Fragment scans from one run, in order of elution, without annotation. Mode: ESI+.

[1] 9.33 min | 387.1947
121.0997:8 255.2149:6 283.1525:6 326.2819:6 341.2025:13 343.1942:7 349.2722:8 385.2501:10 385.3060:12 387.1982:100

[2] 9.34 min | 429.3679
161.0762:11 165.0901:19 166.0917:9 167.0742:23 177.0947:14 192.0806:7 203.1054:7 205.1164:9 427.3035:100 429.3717:50

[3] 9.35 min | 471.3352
98.9859:45 117.0934:35 120.0859:35 233.0956:48 254.1655:37 361.1886:37 385.2321:48 396.3387:47 441.1660:34 468.5367:100

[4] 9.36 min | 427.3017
98.9195:7 137.0990:14 149.1027:9 151.0843:9 165.0905:20 191.0907:7 319.3099:9 339.3307:10 423.3924:7 427.3014:100

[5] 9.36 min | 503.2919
118.1032:9 153.1714:11 185.9327:8 312.1906:7 344.9882:8 457.2755:26 500.2461:11 501.3466:11 501.3701:13 503.2861:100

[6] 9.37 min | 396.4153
207.1026:100 289.2072:45 317.8778:60 338.1676:72 349.2579:42 379.3129:82 394.2103:100

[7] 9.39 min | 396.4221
157.1143:4 172.1736:14 190.0903:5 195.1242:4 200.1071:7 267.1931:6 297.2469:3 350.1819:4 394.2570:4 396.4224:100

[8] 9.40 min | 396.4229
133.0845:6 229.0544:4 256.2128:4 279.0543:4 335.1836:4 354.2056:4 361.3622:4 396.4179:100

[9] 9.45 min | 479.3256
90.9789:7 98.9845:100 167.0692:7 239.1528:6 267.1759:22 283.1623:6 341.2346:6 432.3599:8 435.3648:18 479.3251:95

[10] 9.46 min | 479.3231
98.9851:100 99.1177:7 116.9966:9 135.1033:9 267.1704:13 268.1772:9 296.8061:8 311.1384:24 477.3076:8 479.3221:95

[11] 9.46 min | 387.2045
86.0611:11 129.0697:10 146.9107:9 150.1352:10 216.9145:9 283.1494:10 299.1523:9 341.1958:47 385.2015:12 385.2560:100

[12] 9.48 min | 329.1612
183.0988:5 207.1246:6 283.1515:11 310.3079:7 313.0097:8 327.2702:10 327.3795:4 329.1570:100

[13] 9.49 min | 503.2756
172.1168:35 399.2249:36 411.2932:36 436.8996:49 447.0266:39 457.2738:47 458.2675:61 488.4804:36 501.3195:58 501.3780:100

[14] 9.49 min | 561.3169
281.2923:9 282.2233:8 282.2739:26 310.3185:52 359.1986:9 515.2475:7 515.3265:24 559.3819:87 559.5117:18 561.3221:100

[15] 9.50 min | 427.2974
81.0338:8 163.1118:9 190.9041:10 213.1515:8 223.1923:8 365.1964:8 411.3728:8 425.2318:9 425.2828:9 427.3032:100

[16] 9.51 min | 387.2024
82.9443:7 108.0883:8 160.9930:8 225.1602:8 287.1330:7 339.3510:10 341.1926:16 385.1948:8 385.2532:49 387.2018:100

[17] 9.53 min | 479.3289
77.0041:5 98.9849:69 225.1811:4 256.2636:5 267.1743:10 268.1795:6 387.4185:4 397.0710:4 435.3625:13 479.3228:100

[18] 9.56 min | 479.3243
98.9852:81 116.9945:10 124.9367:9 256.2673:6 267.1727:12 311.1299:9 435.3626:11 436.3680:7 440.9963:6 479.3281:100

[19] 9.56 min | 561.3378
124.0883:19 243.2210:8 282.2820:22 310.3145:19 479.0055:7 479.3316:13 515.3231:13 559.3766:85 559.5249:37 561.3303:100

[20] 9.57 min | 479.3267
98.9845:51 124.9408:8 203.0686:5 228.2363:4 256.2680:6 267.1796:11 311.1374:15 435.3595:4 436.3486:5 479.3263:100

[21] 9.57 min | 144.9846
118.0666:5 121.9671:100 122.9624:7 123.9665:5 131.9617:26 144.9830:39

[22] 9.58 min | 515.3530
84.0451:15 150.0786:7 228.2348:10 256.1877:6 431.2152:8 469.3227:5 512.4984:9 513.1918:5 513.5170:8 515.3546:100

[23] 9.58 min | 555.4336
87.0452:24 118.0858:7 223.0598:9 299.0628:12 355.0682:8 371.1021:13 552.5122:7 553.3380:19 553.8495:16 555.4333:100

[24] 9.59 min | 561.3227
123.0193:6 124.0875:8 262.2581:6 282.2813:10 310.3141:17 365.9480:6 515.3157:6 559.3840:100 559.5142:32 561.3268:66

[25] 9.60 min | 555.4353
87.0471:13 124.0882:18 157.1195:12 223.0680:11 264.2744:9 553.3061:11 553.3441:50 553.8110:8 553.8469:10 555.4376:100

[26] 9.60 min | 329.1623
100.0752:6 167.1013:5 171.0159:6 207.1278:23 228.1102:7 235.8974:8 286.3157:6 310.3130:14 329.1591:100

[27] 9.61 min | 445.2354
125.9790:6 341.2001:15 385.1750:5 399.2346:20 420.0968:6 428.3717:7 442.4078:7 443.3015:20 443.3370:33 445.2416:100

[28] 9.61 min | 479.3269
87.0457:6 98.9842:39 124.9389:9 256.2651:3 267.1659:5 284.8185:3 311.1358:12 435.3615:10 477.4019:4 479.3238:100

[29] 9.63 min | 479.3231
98.9843:40 116.9951:4 124.9381:7 267.1735:5 304.0774:5 431.3572:4 435.3553:6 457.8957:5 477.3197:4 479.3218:100

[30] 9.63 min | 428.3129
97.0629:24 135.0768:18 151.0789:21 177.0971:22 294.0823:27 335.3110:30 396.8694:36 426.3008:22 426.4002:21 428.3106:100

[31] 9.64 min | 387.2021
75.0328:8 137.1327:5 177.1629:7 339.3493:9 341.1998:18 342.1772:6 384.9812:8 385.2221:8 385.2572:65 387.2000:100

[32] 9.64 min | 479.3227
98.9841:37 124.9366:7 195.1990:3 258.9459:4 267.1759:4 311.1353:4 435.3586:7 436.3515:4 477.2951:4 479.3230:100

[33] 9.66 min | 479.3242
87.0439:3 98.9854:39 124.9357:9 267.1769:3 274.1426:3 311.1375:11 312.1364:3 336.2302:3 410.4397:3 479.3263:100

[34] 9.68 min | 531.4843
190.0135:6 196.8647:6 216.8728:5 242.2813:6 246.8462:7 247.0308:6 489.8091:5 528.4303:12 529.3351:10 531.4810:100

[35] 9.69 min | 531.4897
120.0936:5 206.9006:6 246.8015:6 253.1637:6 269.8676:8 321.2850:5 437.1571:6 473.4065:8 529.5769:6 531.4879:100

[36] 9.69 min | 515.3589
89.0648:5 90.9812:7 210.1092:5 256.2683:6 267.1854:7 282.2852:6 291.8336:5 301.1866:5 369.2449:5 515.3537:100

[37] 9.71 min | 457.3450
91.0433:6 233.9847:4 290.1601:4 399.1194:4 411.2733:6 412.2559:4 454.9767:5 455.2936:3 455.3393:8 457.3428:100

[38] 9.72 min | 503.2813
123.0422:8 181.9501:7 277.0679:6 457.2730:13 470.2338:6 494.2572:6 501.2465:8 501.3423:11 501.3757:12 503.2849:100

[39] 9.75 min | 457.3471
80.9534:5 161.0231:8 176.9294:6 319.1558:7 400.0667:5 411.2672:5 436.9924:5 454.3404:10 455.3530:17 457.3403:100

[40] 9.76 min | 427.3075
177.1639:4 191.1056:4 223.0994:5 247.1409:3 249.1115:4 293.8500:4 346.9694:4 425.2831:3 425.3368:3 427.3033:100

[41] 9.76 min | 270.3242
154.1363:100 229.0692:88 230.1397:96 254.2462:88

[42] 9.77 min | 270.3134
83.0856:7 85.0975:5 137.0477:7 203.0683:5 270.3161:100

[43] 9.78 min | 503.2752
175.1312:6 315.1922:6 353.2443:10 384.1349:7 437.1890:12 457.2811:15 500.3257:7 501.3269:15 501.3867:23 503.2804:100

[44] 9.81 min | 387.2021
184.8957:4 229.0473:4 271.1250:3 341.1920:6 342.1984:3 342.7748:4 384.3133:4 385.2571:13 385.2986:3 387.1985:100

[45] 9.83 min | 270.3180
83.0871:6 86.0975:4 141.0690:3 156.0145:4 209.1703:3 213.1082:4 223.2043:3 270.3151:100

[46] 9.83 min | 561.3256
124.0867:7 282.2807:19 310.3136:9 457.2800:9 479.3170:11 515.3160:14 536.4072:7 559.3766:75 559.5186:35 561.3225:100

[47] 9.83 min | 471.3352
89.0629:7 90.9760:6 233.0152:7 251.0442:5 409.1725:7 423.3525:5 426.3233:5 462.4445:5 469.3472:10 471.3284:100

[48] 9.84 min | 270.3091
85.0998:66 149.1345:91 172.0886:81 184.9003:100 213.0108:66 268.2578:75

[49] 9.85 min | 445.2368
80.9508:4 277.0696:4 327.1522:3 377.1881:3 399.2478:6 400.2376:4 402.0142:3 443.2921:15 443.3459:13 445.2376:100

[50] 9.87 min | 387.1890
80.9478:15 83.0862:21 180.8782:12 183.0995:12 239.1522:11 268.9561:11 304.9817:10 330.1605:16 371.1765:14 385.2552:100

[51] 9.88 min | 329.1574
75.0583:6 90.9779:8 138.0914:4 153.1507:4 193.0084:5 250.2960:5 286.3143:4 327.2107:5 327.3648:6 329.1584:100

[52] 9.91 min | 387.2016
80.9510:7 82.9441:7 87.0466:4 181.9451:7 225.0405:5 302.9597:7 341.1843:10 385.2576:36 385.2871:18 387.2009:100

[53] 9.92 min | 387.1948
80.9470:30 148.9379:18 165.0835:20 179.0679:16 319.0020:18 339.0589:16 341.1982:27 347.0202:20 371.2235:18 385.2577:100

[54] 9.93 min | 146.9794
100.9428:5 123.9639:100 133.9597:22 146.9815:32

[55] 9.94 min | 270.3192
86.1054:3 107.0837:3 158.0736:3 186.9950:3 207.1801:4 223.1127:4 226.2601:4 254.2465:2 270.3161:100

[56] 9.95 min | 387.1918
82.9433:17 89.0599:17 109.0575:19 217.1126:15 219.1354:17 284.1528:13 300.1310:21 341.1924:67 385.1691:14 385.2603:100

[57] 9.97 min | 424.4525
90.9759:12 184.8940:14 195.1262:15 210.1869:12 228.2297:12 264.0722:10 363.0996:11 422.3456:13 422.4068:11 424.4555:100

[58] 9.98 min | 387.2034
80.9493:4 175.0369:7 251.0166:4 341.1732:5 341.2083:4 345.0018:5 384.0877:5 385.2541:27 385.2997:4 387.2023:100

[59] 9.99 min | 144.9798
103.9564:2 121.9673:100 131.9626:11 144.9824:32

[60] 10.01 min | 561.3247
282.2866:8 286.9860:6 310.3149:8 326.1776:6 430.9963:7 515.3257:11 516.3237:7 559.3820:90 559.5125:31 561.3231:100

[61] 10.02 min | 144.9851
121.9667:100 131.9620:11 133.9593:2 144.9822:20

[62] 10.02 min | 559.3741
123.0458:31 156.0508:33 179.1416:27 183.0654:26 300.0737:35 399.3361:36 515.3193:100 533.6836:33 556.4613:30 557.5577:31

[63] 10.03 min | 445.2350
147.1474:5 183.0612:5 184.8923:6 277.0703:6 368.2972:5 399.2218:7 401.2378:5 443.3028:12 443.3372:10 445.2411:100

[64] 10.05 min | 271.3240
85.0644:84 85.1012:55 134.0219:76 135.0057:55 212.1816:68 229.1123:100

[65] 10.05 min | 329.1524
158.9667:14 195.2252:7 209.8198:8 264.8854:6 268.3213:7 275.1552:10 280.9036:7 283.9559:8 327.2190:11 329.1566:100

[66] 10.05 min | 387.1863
80.9476:20 90.9773:25 283.1487:33 295.1960:24 296.3316:25 341.1968:53 342.2197:33 345.1103:25 371.2257:20 385.2603:100

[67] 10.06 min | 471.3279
122.9384:5 135.0048:6 274.9586:6 400.9664:5 412.3388:5 429.0290:5 468.9874:6 469.2057:5 469.3276:5 471.3311:100

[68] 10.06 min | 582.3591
87.0469:70 99.0820:84 200.0049:68 222.9766:73 283.2728:77 299.3095:64 311.3166:100 529.3820:68 533.4681:84 559.3859:82

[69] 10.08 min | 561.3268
191.0350:6 282.2805:12 309.3235:7 310.3062:12 333.1138:6 457.2913:7 479.3342:7 559.3838:81 559.5181:58 561.3318:100

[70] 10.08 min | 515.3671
181.9460:54 216.9257:100 283.2660:71 322.9795:50 418.9862:73 450.8615:52 455.3459:67 512.3876:79 512.5273:67 513.3893:60

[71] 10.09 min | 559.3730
85.1018:8 87.0446:13 91.0564:9 158.9625:9 215.1647:8 515.3180:12 556.3630:16 557.2386:9 557.5417:10 559.3796:100

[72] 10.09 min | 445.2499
89.0596:16 117.0945:23 172.9898:19 263.0295:21 295.1913:19 341.1866:16 399.2290:46 400.2334:17 443.2949:100 443.3367:66

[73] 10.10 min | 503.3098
142.9530:35 245.0383:33 399.2422:44 415.2312:38 457.2772:100 464.5102:33 481.0191:38 495.8398:36 501.0107:37 501.3303:71

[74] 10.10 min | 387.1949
228.9737:5 233.8708:4 326.2041:5 340.8832:5 341.2076:7 342.1880:4 355.0721:5 385.2187:19 385.2592:24 387.1983:100

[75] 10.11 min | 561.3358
158.9592:5 226.1131:5 282.2708:6 310.3114:6 357.9995:4 479.3321:8 558.3781:9 559.3777:75 559.5174:29 561.3275:100

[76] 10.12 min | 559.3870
101.0991:9 124.0970:9 127.0617:7 501.3141:8 515.3089:10 516.3191:9 556.3600:8 557.3633:12 557.5080:18 559.3829:100

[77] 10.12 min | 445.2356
125.0213:6 149.1344:8 176.1366:6 229.1035:4 339.2549:4 361.0103:6 399.2337:16 443.2965:8 443.3300:18 445.2404:100

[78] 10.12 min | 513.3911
117.0911:33 147.0355:56 256.2608:57 283.2583:34 298.1032:25 305.7872:28 510.3984:24 511.3147:43 511.4030:40 513.3835:100

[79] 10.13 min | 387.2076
80.9553:20 140.0508:20 174.0471:22 177.1177:18 217.0555:18 304.9715:21 327.2103:18 338.8284:18 341.1935:50 385.2630:100

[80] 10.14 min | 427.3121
90.9784:59 93.0712:100 98.9856:97 200.1889:85 242.2444:62 255.0837:68 311.2971:76 361.0566:76 409.2611:62 425.2150:62

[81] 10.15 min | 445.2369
107.9665:3 225.0414:3 337.2093:3 355.7146:5 399.2388:5 400.2404:5 401.2462:4 440.8856:4 443.3006:18 445.2435:100

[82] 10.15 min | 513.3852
90.0652:40 99.0805:37 147.0359:49 151.1032:55 316.7153:33 342.9730:33 346.9954:36 466.3816:39 469.3669:42 513.3898:100

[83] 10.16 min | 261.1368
77.0744:50 90.9800:58 171.1215:60 177.0150:100 177.0476:45 179.0818:45 208.9821:63 228.1346:66 256.8858:58

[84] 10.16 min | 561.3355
128.0799:6 282.2695:7 301.0824:6 411.2471:6 469.3181:7 483.3039:6 514.9291:7 559.3013:6 559.3782:100 559.5102:68

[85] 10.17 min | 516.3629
147.0442:14 308.2023:17 346.0591:16 379.0115:16 430.9862:14 469.3044:21 479.3164:26 509.5190:17 514.3816:14 516.3585:100

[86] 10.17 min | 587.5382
99.0783:67 207.1461:65 219.2153:67 235.1878:58 388.2323:67 399.1352:56 435.3174:69 529.1611:81 567.3616:62 585.5656:100

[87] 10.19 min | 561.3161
117.0894:4 132.9787:4 241.7883:5 342.0318:5 515.3179:16 523.9738:4 559.1614:7 559.2873:8 559.3802:100 559.5125:33

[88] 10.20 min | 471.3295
90.9745:4 248.0529:6 266.9822:6 268.9706:4 335.1822:4 335.2211:5 469.2300:7 469.3487:6 469.3742:6 471.3299:100

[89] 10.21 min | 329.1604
90.9757:22 247.9158:7 283.1505:12 284.1507:5 287.1555:7 295.1736:7 329.1596:100

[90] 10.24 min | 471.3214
188.1178:93 216.9204:100 228.1781:96 234.1545:75 278.0137:100 309.1050:68 385.2555:86 402.9547:71 407.1323:89 468.4311:93

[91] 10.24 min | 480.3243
124.9362:22 142.9485:10 181.1189:15 227.2055:8 311.1368:61 313.1443:9 419.2429:14 438.9728:11 467.4274:8 480.3236:100

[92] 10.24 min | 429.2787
90.9774:22 167.0764:7 295.0959:5 301.1866:5 312.1259:5 313.2179:8 350.1371:5 384.2423:4 405.0697:4 427.3035:100

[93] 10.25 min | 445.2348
138.0547:4 173.1321:4 181.2310:5 192.1173:4 192.9618:7 399.2400:7 400.2358:7 443.2775:4 443.3101:16 445.2414:100

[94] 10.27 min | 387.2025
83.0503:5 148.1098:4 216.9288:3 219.0297:4 233.1551:4 341.2015:16 343.2025:6 371.2142:3 385.2584:28 387.1985:100

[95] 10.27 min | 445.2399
133.0875:4 216.9246:7 268.2795:6 341.1960:6 399.2359:8 400.2541:4 443.2662:6 443.3004:8 443.3340:11 445.2424:100

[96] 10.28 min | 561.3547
115.0759:4 124.0877:5 189.1632:5 294.9418:6 310.3138:5 479.3178:8 490.9525:5 515.3260:8 559.3809:100 559.5161:35

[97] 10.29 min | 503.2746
179.1797:6 329.1902:5 369.2347:5 375.2417:5 399.2285:5 443.3025:6 457.2785:6 501.3287:11 501.3958:5 503.2804:100

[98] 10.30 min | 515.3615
84.0465:69 215.1274:91 218.9184:66 226.9567:63 315.8039:74 342.6875:69 417.2263:100 445.2348:80 469.3101:66 513.4412:86

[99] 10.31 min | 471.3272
264.9799:7 304.9823:10 335.9596:6 340.9693:6 363.1895:8 405.1791:5 426.3426:7 451.3881:6 468.3433:8 471.3298:100

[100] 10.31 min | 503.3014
156.0195:47 204.9890:53 216.9243:41 227.2836:45 317.1046:44 399.2411:59 437.1890:61 437.2457:48 457.2802:100 501.3748:59

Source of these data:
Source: Homo sapiens
Instrument: maXis impact HD
Preparation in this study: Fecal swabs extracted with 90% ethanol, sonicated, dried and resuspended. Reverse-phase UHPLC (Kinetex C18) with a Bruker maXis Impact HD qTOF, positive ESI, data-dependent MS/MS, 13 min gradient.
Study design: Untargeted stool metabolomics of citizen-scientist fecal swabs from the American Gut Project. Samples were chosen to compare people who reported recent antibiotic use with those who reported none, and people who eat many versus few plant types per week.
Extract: 90% ethanol-water
Material: stool (fecal swab)
Method: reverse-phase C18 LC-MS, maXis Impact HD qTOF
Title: American Gut Phase 1 - Metabolomics
Keywords: human, stool, fecal, metabolome
Repository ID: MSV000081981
